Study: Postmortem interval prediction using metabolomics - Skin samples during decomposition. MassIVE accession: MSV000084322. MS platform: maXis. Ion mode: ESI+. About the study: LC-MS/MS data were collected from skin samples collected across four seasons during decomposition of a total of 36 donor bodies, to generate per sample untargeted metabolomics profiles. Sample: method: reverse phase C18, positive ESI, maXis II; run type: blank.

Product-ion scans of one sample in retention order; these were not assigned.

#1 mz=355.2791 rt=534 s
    278.2259 / 11
    331.2957 / 4
    333.1648 / 7
    353.1977 / 5
    353.2664 / 12
    355.2751 / 100

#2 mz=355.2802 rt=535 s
    222.0552 / 6
    223.8804 / 5
    275.1983 / 7
    310.8860 / 10
    331.2874 / 9
    353.3564 / 5
    355.2761 / 100

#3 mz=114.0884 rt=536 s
    114.0276 / 27
    114.0885 / 100
    114.1384 / 5
    114.4737 / 7

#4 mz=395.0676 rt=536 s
    190.9039 / 13
    198.9632 / 13
    293.1176 / 15
    337.0626 / 19
    337.1044 / 100
    337.1541 / 7
    337.8317 / 8
    338.1118 / 28
    377.2979 / 7
    377.3286 / 10

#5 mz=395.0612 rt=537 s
    277.0835 / 7
    337.0953 / 100
    337.3751 / 5
    338.0860 / 18
    339.1208 / 12
    349.1809 / 18
    351.2534 / 10
    377.2610 / 9
    377.3169 / 6
    393.1943 / 14

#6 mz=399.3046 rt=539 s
    94.0570 / 100
    215.0397 / 69
    233.0564 / 52
    282.9505 / 23
    337.0135 / 53
    337.0905 / 81
    357.0101 / 69

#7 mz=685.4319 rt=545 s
    261.0905 / 7
    337.0992 / 12
    365.1146 / 7
    366.1391 / 6
    366.9110 / 6
    383.3163 / 11
    487.3795 / 6
    563.3417 / 5
    682.3530 / 6
    685.4249 / 100

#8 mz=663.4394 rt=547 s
    251.0410 / 19
    327.0802 / 37
    337.1027 / 23
    383.1380 / 25
    439.1963 / 33
    495.2621 / 94
    496.2776 / 21
    551.3275 / 53
    607.3699 / 18
    663.4460 / 100

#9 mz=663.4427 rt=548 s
    327.0788 / 60
    337.0959 / 59
    383.1374 / 98
    439.1744 / 56
    439.2056 / 68
    495.2627 / 100
    496.2714 / 64
    551.3126 / 67
    607.4078 / 37
    609.3999 / 36

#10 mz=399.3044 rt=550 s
    195.0992 / 9
    225.0956 / 6
    254.0988 / 5
    260.0746 / 8
    299.1465 / 7
    304.8284 / 4
    337.0952 / 10
    339.0938 / 7
    351.8390 / 12
    399.3084 / 100

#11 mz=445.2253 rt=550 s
    132.1030 / 34
    177.0246 / 49
    179.0441 / 53
    216.9289 / 50
    275.1597 / 54
    307.1921 / 45
    333.0818 / 39
    389.1662 / 63
    443.2524 / 45
    443.3295 / 100

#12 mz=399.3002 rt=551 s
    163.0733 / 49
    233.0134 / 91
    299.1458 / 100
    337.0490 / 75
    339.0986 / 86
    339.1695 / 88
    397.1751 / 77

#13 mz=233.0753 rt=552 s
    214.1074 / 14
    233.0734 / 100

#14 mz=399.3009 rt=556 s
    177.0920 / 18
    186.8841 / 9
    190.9068 / 7
    193.0007 / 11
    261.1705 / 10
    337.1074 / 22
    339.1013 / 11
    343.2245 / 7
    397.2557 / 13
    399.3027 / 100

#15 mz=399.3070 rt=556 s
    234.8947 / 14
    241.1099 / 11
    299.1502 / 9
    337.0659 / 4
    337.1093 / 24
    338.1068 / 21
    351.1910 / 11
    399.3041 / 100

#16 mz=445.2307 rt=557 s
    107.9651 / 31
    225.0437 / 22
    245.0686 / 35
    259.0293 / 29
    261.1256 / 23
    316.0779 / 26
    355.2028 / 33
    389.1673 / 41
    443.2677 / 27
    443.3320 / 100

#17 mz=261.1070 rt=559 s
    220.1795 / 6
    227.1685 / 18
    256.8772 / 11
    261.1050 / 100

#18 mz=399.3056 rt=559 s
    144.9072 / 9
    208.0198 / 11
    337.1005 / 25
    348.1806 / 10
    354.9802 / 7
    355.2146 / 6
    399.3065 / 100

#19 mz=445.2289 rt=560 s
    105.0040 / 19
    264.0700 / 12
    275.0681 / 11
    297.0232 / 12
    315.0587 / 18
    345.1831 / 12
    390.1490 / 15
    429.0935 / 19
    443.3337 / 17
    445.2271 / 100

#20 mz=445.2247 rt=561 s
    197.0829 / 45
    287.1051 / 64
    289.1366 / 41
    315.0829 / 74
    315.0964 / 81
    316.0876 / 44
    332.9399 / 58
    337.0882 / 41
    443.2629 / 57
    443.3328 / 100

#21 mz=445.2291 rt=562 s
    100.1168 / 12
    179.0603 / 16
    315.0628 / 11
    343.1583 / 8
    389.1301 / 9
    389.1664 / 10
    390.1810 / 10
    443.3351 / 22
    443.4424 / 12
    445.2257 / 100

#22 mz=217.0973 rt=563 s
    97.0983 / 68
    156.0504 / 100
    163.0609 / 56

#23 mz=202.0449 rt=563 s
    151.9802 / 10
    162.9038 / 12
    177.9324 / 9
    197.9961 / 7
    202.0454 / 100

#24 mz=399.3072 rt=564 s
    331.0282 / 10
    337.0551 / 3
    341.2416 / 2
    343.2262 / 7
    363.3313 / 8
    381.3521 / 9
    397.1772 / 4
    399.3114 / 100

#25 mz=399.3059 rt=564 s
    84.0404 / 16
    163.0844 / 10
    261.1137 / 14
    337.1162 / 18
    338.0875 / 12
    339.1069 / 12
    339.1658 / 16
    381.3202 / 14
    397.1701 / 10
    399.3073 / 100

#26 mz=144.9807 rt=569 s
    102.0457 / 13
    103.9332 / 14
    103.9536 / 23
    121.9377 / 20
    121.9610 / 34
    122.9659 / 16
    123.9695 / 19
    144.9790 / 100

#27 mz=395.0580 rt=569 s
    209.0174 / 9
    223.8814 / 7
    337.1007 / 100
    337.3387 / 6
    338.1048 / 18
    369.1888 / 14
    372.9062 / 17
    377.3210 / 9
    393.0761 / 9

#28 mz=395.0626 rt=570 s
    107.0892 / 21
    190.8966 / 13
    225.0427 / 23
    255.1841 / 17
    336.9439 / 19
    337.0489 / 33
    337.1095 / 100
    338.1031 / 32
    339.1189 / 14
    378.3179 / 17

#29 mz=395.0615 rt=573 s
    156.9839 / 20
    334.2971 / 11
    335.1746 / 13
    337.1051 / 100
    338.0979 / 33
    338.3386 / 12
    357.1892 / 12
    377.3263 / 13
    393.1598 / 11
    393.2198 / 12

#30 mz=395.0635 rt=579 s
    147.0980 / 11
    151.0815 / 10
    195.0989 / 9
    266.1183 / 9
    337.0608 / 16
    337.0984 / 100
    338.0728 / 13
    338.1114 / 13
    338.3621 / 6
    377.2962 / 9

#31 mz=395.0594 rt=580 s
    82.9484 / 16
    158.9308 / 11
    158.9581 / 14
    162.9857 / 15
    337.1019 / 100
    337.1622 / 14
    338.0948 / 47
    371.0033 / 16
    377.3188 / 18
    379.2987 / 4

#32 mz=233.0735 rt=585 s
    185.8833 / 5
    191.8981 / 6
    233.0765 / 100

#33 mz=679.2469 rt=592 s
    337.1039 / 46
    338.1078 / 8
    339.1076 / 2
    365.0451 / 4
    365.1333 / 100
    366.1353 / 19
    367.1463 / 4

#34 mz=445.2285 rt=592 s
    91.0512 / 13
    104.0672 / 14
    107.9408 / 13
    233.0677 / 13
    258.9747 / 13
    289.1284 / 18
    293.1417 / 16
    334.1029 / 15
    443.3110 / 17
    445.2237 / 100

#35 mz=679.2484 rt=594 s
    337.1019 / 57
    338.1048 / 12
    365.1333 / 100
    366.1364 / 24
    367.1298 / 3

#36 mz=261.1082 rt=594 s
    203.0665 / 15
    261.1062 / 100

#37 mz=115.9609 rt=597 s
    90.9445 / 15
    92.9454 / 31
    95.9143 / 11
    95.9477 / 20
    106.9229 / 12
    110.8483 / 15
    115.9623 / 100

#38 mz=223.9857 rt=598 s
    98.9655 / 23
    105.0253 / 26
    114.9562 / 23
    141.9588 / 32
    159.9674 / 100
    177.9526 / 28
    182.9833 / 51
    184.9810 / 35
    200.9674 / 66
    210.9231 / 29

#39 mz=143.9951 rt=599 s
    84.9375 / 19
    114.9624 / 23
    121.9586 / 27
    121.9733 / 19
    122.0176 / 24
    129.9471 / 15
    131.9674 / 30
    132.9660 / 100
    133.9585 / 23
    141.9382 / 18

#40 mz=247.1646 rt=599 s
    84.9453 / 9
    107.0494 / 11
    124.0832 / 55
    131.9804 / 9
    148.0888 / 10
    164.9145 / 14
    165.1095 / 14
    202.9647 / 9
    236.8766 / 7
    247.1618 / 100

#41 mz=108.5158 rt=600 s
    81.9350 / 22
    87.0060 / 100
    87.0206 / 31
    88.8627 / 15
    96.0117 / 9
    97.9259 / 34
    98.9599 / 8
    99.9453 / 54

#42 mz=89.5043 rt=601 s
    87.0004 / 100
    87.0514 / 4
    87.9847 / 7
